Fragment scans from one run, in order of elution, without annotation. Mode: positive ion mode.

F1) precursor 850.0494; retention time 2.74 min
129.0983 : 7
226.1059 : 7
232.9212 : 7
328.9814 : 7
348.9766 : 14
365.1767 : 9
393.2207 : 8
398.0931 : 8
457.4706 : 9
471.9570 : 7
471.9823 : 7
490.7357 : 8
543.9525 : 9
583.9679 : 9
630.1063 : 9
635.6142 : 7
635.9701 : 13
646.7682 : 6
675.9988 : 15
704.9463 : 10
758.8962 : 8
763.7247 : 10
807.8832 : 7
808.0007 : 100
808.9939 : 12
809.2040 : 10
823.8423 : 11
850.0488 : 39

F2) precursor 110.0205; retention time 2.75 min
78.0000 : 29
81.9371 : 27
87.0034 : 55
90.0087 : 56
96.0109 : 60
99.0127 : 34
110.0209 : 100

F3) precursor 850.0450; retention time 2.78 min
238.1160 : 7
246.9222 : 8
294.1446 : 8
297.9349 : 9
311.1662 : 9
320.9328 : 11
359.9372 : 17
432.9281 : 8
523.0249 : 7
523.9521 : 7
524.9661 : 12
543.9581 : 16
546.9489 : 7
556.9955 : 7
602.7273 : 9
675.9810 : 17
676.0376 : 14
678.9260 : 9
694.0104 : 7
713.1202 : 7
716.7883 : 9
787.4584 : 7
807.9924 : 100
808.0652 : 21
809.0024 : 17
810.0116 : 8
847.8331 : 11
850.0547 : 62

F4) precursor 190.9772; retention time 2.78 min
84.9619 : 38
105.9691 : 19
121.9685 : 36
123.9641 : 77
124.0251 : 4
129.0397 : 14
131.9597 : 24
132.9305 : 19
144.0450 : 27
144.9775 : 49
145.0187 : 35
148.9515 : 53
149.9510 : 38
166.9628 : 100
167.9569 : 28
172.0343 : 62
190.9764 : 47

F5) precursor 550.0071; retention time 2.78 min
115.9541 : 44
156.9819 : 19
265.0442 : 17
288.8618 : 22
293.0278 : 22
321.9211 : 22
375.0074 : 16
380.8431 : 25
383.8692 : 16
389.9333 : 16
393.8695 : 24
409.9715 : 21
430.7926 : 15
441.0095 : 28
452.8188 : 24
501.4814 : 7
504.0581 : 17
508.9794 : 27
510.6149 : 16
522.9009 : 21
526.4984 : 31
526.9960 : 100
537.0063 : 30
537.9983 : 22
538.5026 : 45
544.9777 : 31
548.3607 : 23
550.0045 : 56

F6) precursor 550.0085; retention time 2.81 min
115.9606 : 30
116.9611 : 11
215.9787 : 14
230.0697 : 15
252.9809 : 11
294.7199 : 17
298.2368 : 13
322.9315 : 17
340.9237 : 21
428.2115 : 15
437.2036 : 22
446.9958 : 15
458.9155 : 23
503.0190 : 20
503.3019 : 17
511.0143 : 10
523.1564 : 12
526.9970 : 100
527.5026 : 29
527.9810 : 23
529.0016 : 11
529.4968 : 16
538.4995 : 12
539.0202 : 15
539.4958 : 18
546.9131 : 10
548.2525 : 11
548.3547 : 21

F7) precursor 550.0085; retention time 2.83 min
113.9615 : 22
115.9598 : 35
133.9708 : 18
186.1148 : 28
232.9259 : 23
248.9084 : 15
257.0602 : 22
296.0559 : 14
299.9320 : 22
301.1515 : 21
309.9215 : 12
321.8896 : 18
322.9231 : 19
331.8614 : 16
353.1109 : 13
358.1397 : 17
404.7907 : 13
427.5052 : 17
430.1469 : 17
472.9451 : 17
474.9413 : 14
477.2130 : 13
508.9773 : 17
517.1049 : 15
526.4830 : 19
526.9942 : 100
527.1020 : 18
548.3315 : 14

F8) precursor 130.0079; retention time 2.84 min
77.9977 : 64
88.9814 : 100
95.0494 : 61
106.9930 : 42
112.0729 : 65
113.0590 : 44
120.0218 : 43

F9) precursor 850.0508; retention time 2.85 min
212.9124 : 9
228.9194 : 9
230.9292 : 8
236.9602 : 10
317.9412 : 12
318.8287 : 11
325.1776 : 7
329.9741 : 8
339.9436 : 8
366.0099 : 11
388.8131 : 10
417.9351 : 11
469.7801 : 10
472.2447 : 8
486.8897 : 10
523.9490 : 15
543.9945 : 8
564.8978 : 11
566.6986 : 12
596.0595 : 7
622.0346 : 8
675.9805 : 13
678.0070 : 10
807.9313 : 14
808.0004 : 100
808.9977 : 11
834.7209 : 8
850.0491 : 56

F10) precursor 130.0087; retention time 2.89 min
96.9649 : 16
106.9921 : 7
120.0207 : 18
130.0095 : 100

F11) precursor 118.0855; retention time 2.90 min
118.0879 : 100
118.1202 : 13

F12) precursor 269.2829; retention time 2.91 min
81.0686 : 20
97.1030 : 73
109.1003 : 37
111.1136 : 34
113.1323 : 28
125.1363 : 21
165.0975 : 37
166.1105 : 25
199.9877 : 22
201.9936 : 31
210.0739 : 26
211.0920 : 31
213.0921 : 32
232.0915 : 27
234.2297 : 27
244.9129 : 26
245.0069 : 19
245.0284 : 18
246.8669 : 21
246.9160 : 16
246.9736 : 18
251.1880 : 20
252.0915 : 16
269.2813 : 100

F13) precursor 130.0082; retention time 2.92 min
78.0131 : 50
86.0170 : 28
111.9703 : 21
130.0090 : 100

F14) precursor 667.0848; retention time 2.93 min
188.9770 : 16
227.0207 : 9
246.1160 : 9
267.9329 : 14
270.9356 : 9
293.1507 : 7
331.9473 : 20
332.8213 : 9
356.1886 : 7
385.1785 : 10
405.9205 : 11
413.9775 : 9
415.9709 : 14
425.2804 : 9
437.8148 : 11
465.1504 : 11
468.1241 : 9
475.9792 : 11
480.0488 : 12
494.8264 : 10
558.0198 : 14
582.0621 : 12
582.3724 : 13
613.2025 : 9
621.9440 : 10
622.0281 : 100
623.0178 : 26
631.3685 : 10

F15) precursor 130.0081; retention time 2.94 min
86.0226 : 78
88.9805 : 76
89.9369 : 67
102.0127 : 93
110.0281 : 100

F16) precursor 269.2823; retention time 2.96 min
97.1030 : 100
111.1202 : 84
123.0651 : 50
125.1318 : 87
165.0921 : 57
174.0024 : 27
195.1203 : 22
201.0386 : 42
212.2088 : 43
227.9944 : 41
245.0108 : 36
247.9946 : 69
251.2350 : 38

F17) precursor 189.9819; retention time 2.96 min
111.0429 : 66
121.9677 : 55
131.9656 : 56
144.9824 : 50
148.9544 : 32
149.9494 : 80
150.0439 : 10
165.9833 : 48
166.9615 : 25
167.0051 : 32
167.9549 : 54
167.9771 : 57
172.0351 : 100
172.9561 : 36
172.9894 : 39
173.9593 : 18

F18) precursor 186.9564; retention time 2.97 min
87.0264 : 19
89.0424 : 12
114.9624 : 25
124.9704 : 9
127.0960 : 10
128.9536 : 15
145.1021 : 20
145.9286 : 12
145.9478 : 11
146.9385 : 11
163.1154 : 100
163.9400 : 63
164.1183 : 12
164.9370 : 4
165.1129 : 11
168.1001 : 10
181.1214 : 24
181.9515 : 31
181.9916 : 4
186.9579 : 33

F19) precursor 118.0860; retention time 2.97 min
95.0140 : 12
118.0865 : 100

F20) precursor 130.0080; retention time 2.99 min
86.0174 : 32
88.9686 : 31
111.9810 : 20
113.0572 : 45
116.9832 : 25
130.0066 : 100

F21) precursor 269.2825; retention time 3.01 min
85.0984 : 44
97.1022 : 100
99.1161 : 37
145.0047 : 29
151.9846 : 32
165.0776 : 48
167.1756 : 42
168.8790 : 75
181.9739 : 46
187.0718 : 45
206.9128 : 29
216.9928 : 38
226.9920 : 58
246.9057 : 32
247.0334 : 33
247.0903 : 42
250.9560 : 41
252.1827 : 42
253.1060 : 28

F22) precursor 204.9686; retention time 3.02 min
95.0468 : 58
102.0574 : 34
145.9311 : 39
162.9586 : 38
174.1119 : 95
177.0085 : 51
186.9546 : 100
189.1116 : 19

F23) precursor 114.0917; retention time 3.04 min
102.0089 : 8
114.0913 : 100

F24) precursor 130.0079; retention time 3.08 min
78.9954 : 20
86.0192 : 13
89.9397 : 19
95.9526 : 13
97.1253 : 4
102.0103 : 24
114.9690 : 20
120.0228 : 15
130.0092 : 100

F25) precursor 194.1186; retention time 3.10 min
107.9583 : 31
123.9591 : 34
133.0033 : 36
133.9621 : 30
135.0404 : 30
137.1301 : 4
153.9411 : 17
169.0344 : 6
169.9620 : 34
194.1149 : 100

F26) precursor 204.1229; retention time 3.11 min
86.0606 : 10
130.1236 : 17
142.0885 : 15
153.0396 : 18
174.1089 : 10
177.0372 : 9
186.1108 : 29
186.9587 : 12
198.9602 : 8
204.1205 : 100

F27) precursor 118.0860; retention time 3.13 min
91.0523 : 6
113.9641 : 6
118.0866 : 100

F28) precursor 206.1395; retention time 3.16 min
79.0535 : 5
128.9520 : 14
165.0512 : 16
178.0144 : 15
181.9467 : 11
184.9786 : 20
188.1269 : 10
206.1364 : 100

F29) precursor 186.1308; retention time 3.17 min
77.0033 : 4
85.0645 : 11
116.0876 : 9
117.9340 : 10
130.9637 : 14
141.0748 : 14
143.9395 : 15
145.1005 : 15
145.9297 : 14
161.9731 : 10
163.1144 : 73
163.9366 : 16
168.9990 : 13
174.0806 : 12
179.9790 : 11
181.9513 : 29
186.1318 : 100

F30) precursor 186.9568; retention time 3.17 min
128.9491 : 27
130.0506 : 9
130.1202 : 21
131.9707 : 6
141.9577 : 17
144.9222 : 11
145.9492 : 6
163.1134 : 100
163.9399 : 76
163.9822 : 13
164.9729 : 18
165.1099 : 33
168.1117 : 26
181.1244 : 22
181.9582 : 31
186.9531 : 40

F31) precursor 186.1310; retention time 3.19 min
77.0063 : 26
97.9716 : 18
103.0545 : 17
105.9374 : 21
107.0552 : 19
117.9337 : 21
118.9458 : 46
128.9507 : 30
141.9583 : 42
144.0007 : 22
145.1035 : 35
145.9089 : 22
145.9350 : 55
156.9671 : 25
157.9707 : 22
158.1136 : 22
159.9665 : 24
163.1134 : 98
163.9399 : 100
163.9627 : 52
164.1194 : 18
164.1738 : 21
167.1392 : 24
168.1127 : 26
179.9531 : 21
181.1222 : 35
181.9487 : 78
181.9793 : 27

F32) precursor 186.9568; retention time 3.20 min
97.9667 : 3
101.9398 : 15
105.9363 : 12
113.9591 : 9
114.9684 : 16
118.9427 : 14
118.9747 : 11
124.9550 : 10
127.0939 : 12
128.9517 : 27
131.0686 : 14
145.1043 : 14
145.9321 : 12
145.9547 : 10
146.1074 : 15
146.9642 : 28
148.9570 : 15
163.1141 : 100
163.1412 : 17
163.9417 : 31
164.1117 : 5
169.9744 : 18
181.1277 : 22
181.9514 : 57
181.9735 : 11
186.9534 : 12

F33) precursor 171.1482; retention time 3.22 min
97.1064 : 19
99.0447 : 19
130.0088 : 100
130.1536 : 5
131.9290 : 14
132.0092 : 31
148.0197 : 66
150.0177 : 19
157.9644 : 22
171.1475 : 28

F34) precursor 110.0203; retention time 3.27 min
86.0066 : 29
87.0045 : 21
88.0051 : 22
96.0130 : 32
110.0177 : 100

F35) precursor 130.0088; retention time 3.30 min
78.9945 : 45
86.0178 : 44
113.0573 : 29
120.0086 : 35
120.0257 : 25
130.0102 : 100

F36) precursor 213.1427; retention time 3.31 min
111.0362 : 2
111.1207 : 4
127.0286 : 4
131.9254 : 2
137.0947 : 3
146.0370 : 2
162.0066 : 2
170.8700 : 1
170.9828 : 2
171.9636 : 2
172.9565 : 6
172.9795 : 3
173.0428 : 3
195.1308 : 21
197.1111 : 3
198.1161 : 2
201.0728 : 2
213.1425 : 100

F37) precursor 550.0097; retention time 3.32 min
115.9571 : 90
133.9658 : 37
185.0172 : 37
186.0331 : 62
192.9085 : 48
225.0919 : 46
229.9158 : 42
240.9053 : 37
261.8728 : 42
268.0012 : 37
321.9208 : 35
326.2178 : 48
365.1618 : 36
381.4118 : 40
427.8771 : 38
436.8483 : 51
463.9891 : 45
470.9857 : 36
475.9424 : 28
486.3620 : 38
494.0282 : 36
510.9948 : 31
518.2010 : 32
525.0635 : 37
526.9920 : 95
527.5037 : 100
527.7943 : 29
538.4941 : 78

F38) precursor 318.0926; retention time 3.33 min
86.1040 : 9
163.0719 : 6
167.0142 : 16
182.1935 : 10
184.0424 : 6
187.0291 : 8
213.9114 : 7
216.0494 : 100
217.9872 : 6
218.0449 : 13
226.0612 : 8
227.1779 : 9
232.0906 : 6
244.0705 : 8
245.0700 : 7
246.0212 : 7
246.0596 : 83
246.1590 : 9
247.0601 : 14
258.0625 : 25
258.9988 : 6
259.0704 : 8
262.0681 : 7
263.1614 : 5
264.0295 : 6
277.0323 : 9
287.0854 : 6
318.0878 : 21

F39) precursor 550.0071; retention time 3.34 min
115.9596 : 69
133.9677 : 27
165.0338 : 24
229.9234 : 20
240.0250 : 21
245.1156 : 18
258.9572 : 26
262.9750 : 15
291.9301 : 16
293.1361 : 18
299.9774 : 15
309.9352 : 15
321.9296 : 17
340.0648 : 20
363.0511 : 21
371.1032 : 18
431.4568 : 21
471.0087 : 24
476.0143 : 15
485.0940 : 20
487.4842 : 16
508.9911 : 28
514.1345 : 17
526.9887 : 100
527.4567 : 22
527.4978 : 42
538.4879 : 28
548.5013 : 21

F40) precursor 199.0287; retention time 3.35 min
101.0673 : 10
117.9408 : 29
138.9659 : 25
146.9633 : 25
158.0001 : 100
158.9640 : 30
163.1110 : 6
172.0493 : 22
173.0002 : 20
174.9785 : 28
176.0113 : 78
176.9745 : 51
180.1367 : 21
181.1574 : 5
186.0598 : 24
195.0787 : 14

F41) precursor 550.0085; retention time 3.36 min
113.9687 : 14
115.9517 : 18
133.9693 : 13
234.9313 : 21
249.0018 : 15
297.0576 : 22
297.9303 : 20
301.9238 : 22
312.9170 : 20
323.0894 : 15
346.9821 : 19
360.0790 : 16
380.0649 : 20
391.9419 : 15
393.8326 : 12
439.2418 : 12
439.9681 : 25
450.1353 : 21
509.3203 : 14
509.9877 : 21
525.9832 : 18
526.4951 : 25
526.8155 : 18
526.9969 : 100
527.4904 : 63
532.0444 : 17
538.5187 : 24
550.0063 : 31

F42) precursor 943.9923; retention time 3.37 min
237.1428 : 66
245.1594 : 56
314.0821 : 55
333.2247 : 18
357.0519 : 35
367.1313 : 47
378.7691 : 64
404.3135 : 100
492.2500 : 13
509.9016 : 39
543.8484 : 59
635.2544 : 28
643.0374 : 34
658.2508 : 28
716.8730 : 59
724.3795 : 55
724.5375 : 85
760.5499 : 78
777.7109 : 10
787.4197 : 28
871.2288 : 58
878.1630 : 71
888.0233 : 58
909.9453 : 88
921.9903 : 33

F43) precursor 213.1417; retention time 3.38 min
111.0486 : 5
131.0267 : 5
131.9283 : 13
132.0297 : 5
144.0017 : 6
145.0442 : 6
149.9347 : 6
153.0141 : 5
153.0561 : 6
165.0931 : 7
172.9344 : 7
173.1633 : 7
179.0927 : 4
185.1641 : 7
192.0063 : 6
195.1293 : 13
205.0136 : 5
209.0697 : 5
213.1410 : 100

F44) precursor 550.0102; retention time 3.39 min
113.9623 : 27
115.9610 : 78
116.9572 : 24
228.9094 : 26
243.0186 : 16
246.9286 : 15
276.0525 : 30
284.9693 : 17
301.1310 : 17
361.9612 : 27
367.9747 : 19
377.0764 : 18
403.8481 : 18
404.9353 : 15
417.9477 : 21
433.9468 : 25
454.9256 : 24
479.3930 : 17
507.1011 : 23
508.1104 : 16
509.9118 : 19
512.9827 : 15
518.9826 : 17
526.4944 : 16
526.9977 : 100
528.0306 : 22
539.2935 : 15
539.5120 : 25

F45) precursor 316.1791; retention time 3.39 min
111.0448 : 11
133.1037 : 7
156.0729 : 10
163.0739 : 100
164.0748 : 9
176.0187 : 10
177.0930 : 14
207.0892 : 12
209.1140 : 26
221.1078 : 9
223.0094 : 9
234.0959 : 6
238.1842 : 8
239.1268 : 41
240.1311 : 6
243.0384 : 6
245.1043 : 10
246.1091 : 7
250.8676 : 9
256.9057 : 10
273.0389 : 17
274.9765 : 9
283.1528 : 14
288.8963 : 10
292.0334 : 7
299.1480 : 6
312.9627 : 10
314.0797 : 10

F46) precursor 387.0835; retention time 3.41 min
92.0555 : 3
103.0762 : 3
105.0876 : 4
107.0492 : 10
119.0484 : 3
131.0604 : 5
139.0202 : 15
140.0242 : 4
155.0181 : 5
165.0686 : 3
167.0156 : 16
168.0156 : 3
178.0790 : 6
193.1007 : 4
209.0961 : 5
211.1136 : 3
223.1195 : 4
225.0470 : 3
241.0681 : 3
249.8322 : 3
253.0846 : 3
263.1133 : 3
286.0866 : 3
316.9808 : 3
327.2112 : 3
344.1943 : 3
350.0533 : 7
387.0857 : 100

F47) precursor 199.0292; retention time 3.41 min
123.0578 : 23
140.9385 : 28
146.9672 : 20
156.9644 : 26
157.9763 : 39
158.0033 : 45
158.9633 : 100
159.9655 : 26
174.9741 : 35
176.9698 : 33

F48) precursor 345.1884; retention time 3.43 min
125.0596 : 9
163.0718 : 66
177.0889 : 71
178.0841 : 12
194.1540 : 6
196.9946 : 7
205.9733 : 8
207.0999 : 100
208.1041 : 9
215.0383 : 7
217.9733 : 4
221.2505 : 4
225.0401 : 9
239.1273 : 68
239.1917 : 14
242.9997 : 7
245.8886 : 8
247.9377 : 13
253.1349 : 13
259.8365 : 6
269.1366 : 20
283.0340 : 8
283.1608 : 8
315.1805 : 11
343.2358 : 11
345.1911 : 7

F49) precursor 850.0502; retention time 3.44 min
176.0032 : 11
229.1047 : 9
236.9592 : 8
245.9388 : 7
318.9348 : 8
322.9292 : 12
391.9443 : 12
441.9962 : 8
451.9557 : 9
471.9587 : 9
480.7706 : 10
491.7889 : 9
508.8294 : 10
521.4536 : 13
543.9585 : 19
563.9737 : 7
583.9674 : 10
586.9595 : 7
654.0447 : 8
675.9835 : 24
676.9974 : 14
677.4356 : 9
683.7976 : 10
787.7971 : 8
807.9446 : 15
808.0088 : 100
809.0132 : 50
850.0469 : 82

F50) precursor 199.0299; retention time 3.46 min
106.9930 : 20
114.9672 : 21
116.9678 : 18
121.0998 : 12
124.9695 : 15
156.0683 : 12
157.0312 : 30
158.0015 : 100
158.9747 : 12
159.0140 : 16
174.9724 : 22
176.0107 : 31
176.9683 : 15
186.1253 : 19
189.1554 : 4
194.9881 : 15
196.0259 : 10

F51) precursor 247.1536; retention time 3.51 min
103.0562 : 7
104.0641 : 12
105.0656 : 3
105.1072 : 4
113.0600 : 13
120.0836 : 3
131.0613 : 9
131.9741 : 3
138.0126 : 4
155.0714 : 3
160.9902 : 3
162.0877 : 4
166.0369 : 3
167.0159 : 100
167.0753 : 3
169.0132 : 3
184.0426 : 16
185.0451 : 7
187.0208 : 8
188.0287 : 6
204.0502 : 3
226.0544 : 22
227.0487 : 4
228.0871 : 4
229.1131 : 3
241.1027 : 5
244.0637 : 38
245.0624 : 12

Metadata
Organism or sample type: Homo sapiens
MS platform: maXis
This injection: material: saliva; method: C18 reverse phase, ESI positive, maXis; extract: methanol-water (4:1)
Study: Children Saliva
